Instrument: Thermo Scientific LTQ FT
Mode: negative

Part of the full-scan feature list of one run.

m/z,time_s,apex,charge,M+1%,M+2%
618.213,1232,1.9e3,-,-,-
792.167,1232,1.9e3,-,-,-
438.066,1232,1.5e3,-,-,-
449.076,1232,1.3e3,-,-,-
353.106,1232,9.4e2,-,-,-
659.163,1232,8.9e2,-,-,-
433.029,1232,7.8e2,-,-,-
411.047,1234,8.6e3,1,19,25
967.487,1234,7.5e3,1,47,20
437.042,1234,5.8e3,1,22,-
435.012,1234,4.6e3,-,-,-
791.137,1234,4.0e3,-,-,-
391.044,1234,3.9e3,-,-,-
755.242,1234,3.6e3,-,-,-
745.141,1234,3.2e3,-,-,-
454.996,1234,3.1e3,-,-,-
452.005,1234,3.1e3,-,-,-
751.148,1234,3.0e3,-,-,-
623.199,1234,2.9e3,-,-,-
541.127,1234,2.5e3,-,-,-
530.136,1234,2.3e3,-,-,-
599.033,1234,2.1e3,-,-,-
617.022,1234,1.9e3,-,-,-
659.007,1234,1.9e3,-,-,-
1183.422,1234,1.9e3,-,-,-
743.279,1234,1.7e3,-,-,-
617.211,1234,1.6e3,-,-,-
465.102,1234,1.6e3,-,-,-
453.014,1234,1.5e3,-,-,-
705.170,1234,1.4e3,-,-,-
786.152,1234,1.3e3,-,-,-
611.018,1234,1.3e3,-,-,-
726.994,1234,1.1e3,-,-,-
731.020,1234,9.5e2,-,-,-
1365.971,1234,7.9e2,-,-,-
389.065,1236,8.6e3,1,18,29
443.058,1236,6.2e3,1,11,-
551.034,1236,6.0e3,-,-,-
739.283,1236,5.2e3,1,34,-
707.156,1236,4.4e3,-,-,-
351.072,1236,4.4e3,1,21,18
797.155,1236,4.2e3,1,39,-
433.014,1236,4.1e3,-,-,-
577.051,1236,3.4e3,-,-,-
657.010,1236,3.4e3,-,-,-
467.082,1236,2.9e3,-,-,-
456.994,1236,2.8e3,-,-,-
619.021,1236,2.7e3,-,-,-
451.056,1236,2.4e3,-,-,-
505.034,1236,2.3e3,-,-,-
526.194,1236,2.0e3,-,-,-
407.008,1236,1.7e3,-,-,-
756.207,1236,1.7e3,-,-,-
353.098,1236,1.5e3,-,-,-
316.112,1236,1.3e3,-,-,-
479.035,1236,1.2e3,-,-,-
557.051,1238,3.4e3,-,-,-
572.200,1238,3.1e3,-,-,-
868.347,1238,2.2e3,-,-,-
533.152,1238,2.0e3,-,-,-
763.245,1238,1.7e3,-,-,-
724.998,1238,1.5e3,-,-,-
704.187,1238,7.7e2,-,-,-
242.103,1240,9.7e2,-,-,-
689.231,1244,1.6e3,-,-,-
759.239,1244,1.2e3,-,-,-
506.168,1244,1.1e3,-,-,-
423.151,1246,1.0e4,1,17,-
759.274,1246,7.4e3,1,36,-
569.210,1246,2.2e3,-,-,-
445.133,1246,1.8e3,-,-,-
457.100,1246,1.1e3,-,-,-
559.373,1249,1.4e3,-,-,-
455.154,1251,3.5e3,-,-,-
381.141,1251,1.7e3,-,-,-
1350.459,1251,8.7e2,-,-,-
635.183,1254,5.3e3,1,21,-
403.123,1254,5.0e3,-,-,-
359.135,1254,4.1e3,-,-,-
162.954,1254,3.2e3,-,-,-
521.189,1254,2.9e3,-,-,-
741.159,1254,2.5e3,1,29,56
555.106,1254,2.4e3,-,-,-
557.166,1254,1.9e3,-,-,-
684.246,1254,1.7e3,1,35,-
557.103,1254,1.6e3,-,-,-
577.086,1254,1.4e3,-,-,-
471.111,1254,1.1e3,-,-,-
497.131,1254,1.0e3,-,-,-
593.175,1254,9.7e2,-,-,-
611.222,1254,9.4e2,-,-,-
325.093,1257,4.0e3,1,23,-
490.173,1257,1.2e3,-,-,-
385.151,1257,1.0e3,-,-,-
381.177,1259,2.0e3,-,-,-
495.171,1259,1.8e3,-,-,-
601.148,1259,1.6e3,-,-,-
401.110,1262,7.5e3,1,18,-
755.207,1262,3.5e3,-,-,-
423.092,1262,3.4e3,-,-,-
575.074,1262,2.5e3,1,30,54
536.179,1262,1.9e3,-,-,-
673.307,1262,1.3e3,-,-,-
801.212,1262,1.1e3,-,-,-
421.136,1262,1.0e3,-,-,-
277.130,1262,9.5e2,-,-,-
305.162,1262,8.5e2,-,-,-
363.167,1265,3.6e3,-,-,-
469.097,1265,2.5e3,-,-,-
391.081,1265,9.3e2,-,-,-
180.973,1268,1.4e3,-,-,-
789.285,1271,3.0e3,-,-,-
577.179,1271,2.6e3,-,-,-
691.172,1271,2.0e3,-,-,-
365.182,1271,1.7e3,-,-,-
389.182,1274,5.4e3,1,21,-
497.171,1274,1.7e3,-,-,-
491.178,1276,9.6e3,1,21,-
523.142,1276,2.0e3,-,-,-
559.166,1276,1.6e3,-,-,-
505.157,1276,1.6e3,-,-,-
423.144,1276,1.2e3,-,-,-
445.172,1276,1.2e3,-,-,-
605.086,1276,1.1e3,-,-,-
758.261,1276,1.0e3,-,-,-
665.143,1276,9.7e2,-,-,-
862.471,1276,9.2e2,-,-,-
433.209,1279,8.8e3,1,24,-
607.137,1279,4.3e3,1,34,62
629.119,1279,3.0e3,-,-,-
736.278,1279,2.8e3,1,36,-
517.125,1279,1.6e3,-,-,-
501.197,1279,1.6e3,-,-,-
607.175,1279,9.5e2,-,-,-
631.116,1281,1.6e3,-,-,-
469.194,1281,1.2e3,-,-,-
445.126,1281,8.8e2,-,-,-
591.130,1281,7.4e2,-,-,-
597.184,1284,2.7e3,-,-,-
325.093,1284,1.1e3,-,-,-
537.182,1284,7.6e2,-,-,-
341.088,1286,2.3e3,-,-,-
553.215,1286,1.4e3,-,-,-
674.194,1286,7.6e2,-,-,-
653.196,1289,1.3e3,-,-,-
387.130,1289,1.2e3,-,-,-
909.253,1289,9.4e2,-,-,-
1005.288,1289,7.7e2,-,-,-
224.763,1289,7.5e2,-,-,-
1181.612,1292,7.7e2,-,-,-
593.247,1294,9.8e2,-,-,-
407.156,1294,8.9e2,-,-,-
321.156,1294,7.9e2,-,-,-
540.134,1294,7.7e2,-,-,-
646.112,1294,7.6e2,-,-,-
472.147,1297,3.7e3,1,23,-
831.224,1297,1.2e3,-,-,-
385.188,1300,2.3e3,1,24,-
274.166,1300,2.1e3,-,-,-
403.162,1300,1.5e3,-,-,-
366.177,1300,8.1e2,-,-,-
361.151,1302,1.9e3,-,-,-
523.205,1302,1.6e3,-,-,-
745.172,1302,9.7e2,-,-,-
432.065,1302,8.3e2,-,-,-
433.172,1302,7.9e2,-,-,-
715.226,1302,7.4e2,-,-,-
637.198,1305,3.1e3,-,-,-
583.205,1305,2.6e3,-,-,-
743.176,1305,1.6e3,-,-,-
559.182,1305,1.1e3,-,-,-
802.288,1307,1.8e3,-,-,-
561.152,1310,4.5e3,1,24,-
371.099,1310,1.6e3,-,-,-
624.201,1310,1.3e3,-,-,-
741.134,1310,1.2e3,-,-,-
674.725,1310,1.0e3,2,80,-
179.056,1310,7.9e2,-,-,-
421.164,1312,7.9e3,1,20,30
817.390,1312,6.1e3,1,37,-
567.169,1312,5.9e3,1,23,7
673.146,1312,4.6e3,1,28,63
465.114,1312,2.9e3,-,-,-
467.112,1312,2.6e3,-,-,-
609.151,1312,2.2e3,1,28,-
475.220,1312,1.9e3,-,-,-
613.216,1312,1.8e3,-,-,-
629.140,1312,1.8e3,-,-,-
489.152,1312,1.6e3,-,-,-
515.155,1312,1.3e3,-,-,-
530.111,1312,1.0e3,-,-,-
427.183,1312,9.3e2,-,-,-
679.248,1312,7.3e2,-,-,-
734.299,1315,9.0e3,1,35,-
885.377,1315,1.3e3,-,-,-
635.157,1315,1.3e3,-,-,-
1320.446,1315,1.3e3,1,59,-
583.143,1315,1.0e3,-,-,-
483.156,1315,8.7e2,-,-,-
491.142,1317,3.7e3,1,23,-
580.263,1317,2.8e3,-,-,-
503.053,1317,1.7e3,-,-,-
712.261,1317,1.3e3,-,-,-
450.235,1317,1.1e3,-,-,-
660.220,1317,8.2e2,-,-,-
329.088,1320,9.0e3,1,16,-
397.076,1320,2.4e3,-,-,-
377.182,1320,2.2e3,-,-,-
759.238,1320,1.5e3,-,-,-
632.194,1320,1.1e3,-,-,-
567.195,1323,1.4e3,-,-,-
490.173,1325,5.9e3,1,30,-
363.167,1325,2.7e3,-,-,-
457.170,1325,2.1e3,-,-,-
335.135,1325,2.1e3,-,-,-
536.178,1328,9.3e3,1,25,-
604.166,1328,2.5e3,-,-,-
529.194,1328,2.5e3,-,-,-
497.188,1328,1.6e3,-,-,-
391.198,1328,1.3e3,-,-,-
328.119,1328,1.0e3,-,-,-
559.129,1328,9.7e2,-,-,-
345.102,1328,8.6e2,-,-,-
712.140,1328,7.3e2,-,-,-
419.118,1331,1.8e3,-,-,-
633.242,1331,1.7e3,-,-,-
544.241,1334,2.6e3,-,-,-
707.242,1334,1.3e3,-,-,-
531.068,1334,1.1e3,-,-,-
789.356,1334,8.7e2,-,-,-
704.215,1336,7.9e3,1,36,-
391.081,1336,4.2e3,-,-,-
757.222,1336,4.2e3,1,40,-
537.085,1336,4.2e3,1,17,-
485.062,1336,3.2e3,-,-,-
643.062,1336,3.2e3,-,-,-
711.216,1336,2.5e3,-,-,-
435.030,1336,2.4e3,-,-,-
437.028,1336,2.2e3,-,-,-
645.058,1336,1.8e3,-,-,-
772.203,1336,1.8e3,-,-,-
491.079,1336,1.3e3,-,-,-
393.078,1336,1.3e3,-,-,-
599.054,1336,1.3e3,-,-,-
175.040,1336,1.2e3,-,-,-
445.136,1336,1.2e3,-,-,-
711.050,1336,9.8e2,-,-,-
459.068,1336,9.5e2,-,-,-
418.100,1336,7.4e2,-,-,-
351.168,1339,4.4e3,-,-,-
709.200,1339,2.9e3,1,24,-
397.173,1339,2.3e3,-,-,-
787.233,1339,2.2e3,-,-,-
579.067,1339,9.7e2,-,-,-
597.056,1339,9.2e2,-,-,-
389.110,1339,8.1e2,-,-,-
375.070,1341,4.4e3,-,-,-
421.076,1341,4.0e3,-,-,-
305.162,1341,3.2e3,-,-,-
191.056,1341,3.2e3,-,-,-
613.238,1341,1.9e3,-,-,-
595.040,1341,1.8e3,-,-,-
702.199,1341,1.8e3,-,-,-
295.140,1341,1.7e3,-,-,-
674.195,1341,1.7e3,-,-,-
573.058,1341,1.2e3,-,-,-
597.037,1341,9.7e2,-,-,-
437.041,1341,9.1e2,-,-,-
925.338,1341,8.9e2,-,-,-
962.503,1341,8.8e2,-,-,-
524.882,1341,8.2e2,-,-,-
443.057,1341,7.6e2,-,-,-
265.971,1341,7.5e2,-,-,-
337.151,1343,4.4e3,-,-,-
734.226,1343,3.8e3,-,-,-
583.204,1343,3.4e3,1,43,-
679.247,1343,1.9e3,-,-,-
431.120,1346,9.4e3,1,20,-
605.085,1346,6.5e3,1,27,67
499.108,1346,6.4e3,1,18,-
453.102,1346,6.3e3,-,-,-
421.091,1346,2.2e3,-,-,-
515.073,1346,2.1e3,-,-,-
205.051,1346,1.8e3,-,-,-
567.095,1346,1.8e3,-,-,-
673.072,1346,1.5e3,-,-,-
901.212,1346,1.3e3,-,-,-
675.069,1346,9.5e2,-,-,-
521.090,1346,9.5e2,-,-,-
1101.693,1346,8.2e2,-,-,-
364.893,1346,7.9e2,-,-,-
795.235,1348,3.0e3,1,37,-
321.156,1348,1.4e3,-,-,-
681.241,1348,1.3e3,-,-,-
467.039,1348,1.0e3,-,-,-
903.211,1348,8.7e2,-,-,-
717.217,1348,8.7e2,-,-,-
222.956,1351,2.9e3,-,-,-
667.348,1351,1.9e3,-,-,-
435.188,1353,1.2e3,-,-,-
609.205,1353,1.1e3,-,-,-
491.214,1356,1.2e3,-,-,-
627.244,1356,8.5e2,-,-,-
340.104,1356,7.9e2,-,-,-
242.944,1359,2.2e3,-,-,-
1135.664,1359,1.9e3,-,-,-
221.963,1359,1.8e3,-,-,-
1042.648,1359,1.7e3,-,-,-
248.961,1359,1.4e3,-,-,-
569.210,1359,7.3e2,-,-,-
278.918,1361,1.4e3,-,-,-
486.197,1367,2.2e3,-,-,-
728.274,1367,1.3e3,-,-,-
638.180,1367,9.8e2,-,-,-
482.186,1370,1.7e3,-,-,-
925.339,1370,1.0e3,-,-,-
201.041,1370,9.1e2,-,-,-
423.152,1372,8.8e3,1,18,-
580.263,1372,2.2e3,1,36,-
445.135,1372,1.6e3,-,-,-
443.120,1372,1.3e3,-,-,-
478.061,1375,2.6e3,-,-,-
444.091,1375,2.4e3,-,-,-
460.163,1375,1.2e3,-,-,-
857.318,1375,7.4e2,-,-,-
581.189,1378,1.1e3,-,-,-
1136.667,1381,1.5e3,-,-,-
633.242,1381,9.7e2,-,-,-
635.258,1381,8.9e2,-,-,-
483.110,1381,8.5e2,-,-,-
693.317,1381,7.4e2,-,-,-
665.107,1383,6.9e3,1,30,54
293.088,1383,2.9e3,-,-,-
794.247,1383,2.6e3,-,-,-
481.113,1383,2.3e3,-,-,-
463.256,1383,2.1e3,-,-,-
627.117,1383,2.0e3,-,-,-
733.095,1383,1.8e3,-,-,-
621.100,1383,1.4e3,-,-,-
735.091,1383,9.9e2,-,-,-
613.228,1386,5.2e3,-,-,-
353.146,1386,1.3e3,-,-,-
535.169,1386,8.4e2,-,-,-
787.269,1389,9.0e3,1,42,-
795.235,1389,4.0e3,1,43,-
901.214,1389,1.9e3,1,45,57
681.242,1389,1.9e3,-,-,-
717.219,1389,1.7e3,-,-,-
1043.652,1389,7.2e2,-,-,-
825.247,1392,2.2e3,1,20,-
277.130,1392,1.4e3,-,-,-
855.258,1394,1.6e3,-,-,-
356.085,1394,1.5e3,-,-,-
777.241,1394,8.0e2,-,-,-
1131.678,1394,7.6e2,-,-,-
321.119,1394,7.4e2,-,-,-
551.179,1397,1.3e3,-,-,-
579.210,1397,8.6e2,-,-,-
1179.615,1397,8.2e2,-,-,-
389.182,1400,1.6e3,-,-,-
1380.472,1400,9.1e2,-,-,-
355.104,1403,6.1e3,1,18,-
385.151,1403,3.9e3,-,-,-
401.110,1403,2.9e3,-,-,-
439.183,1403,1.8e3,-,-,-
469.097,1403,8.5e2,-,-,-
769.258,1403,8.2e2,-,-,-
423.092,1403,8.0e2,-,-,-
575.074,1405,1.3e3,-,-,-
627.243,1408,4.3e3,1,29,-
641.260,1408,3.3e3,-,-,-
495.199,1408,2.0e3,-,-,-
925.338,1408,1.1e3,-,-,-
563.163,1408,9.9e2,-,-,-
391.198,1411,1.8e3,-,-,-
584.208,1411,8.8e2,-,-,-
1181.613,1411,8.4e2,-,-,-
503.176,1411,8.1e2,-,-,-
435.188,1413,3.0e3,-,-,-
554.191,1416,2.2e3,-,-,-
1272.592,1416,1.4e3,1,49,-
471.149,1416,1.3e3,-,-,-
515.073,1416,8.8e2,-,-,-
658.794,1416,8.7e2,-,-,-
403.162,1419,7.2e3,1,18,-
453.102,1419,4.0e3,1,27,-
605.085,1419,3.8e3,1,31,61
499.108,1419,2.9e3,-,-,-
734.226,1419,2.1e3,-,-,-
325.093,1419,1.7e3,-,-,-
361.224,1419,1.4e3,-,-,-
421.091,1419,1.3e3,-,-,-
567.096,1419,1.2e3,-,-,-
593.174,1419,9.2e2,-,-,-
673.074,1419,7.5e2,-,-,-
529.155,1422,3.7e3,1,24,-
741.227,1422,2.9e3,1,35,-
635.132,1422,2.5e3,-,-,-
825.247,1422,2.4e3,1,31,-
370.115,1422,2.3e3,-,-,-
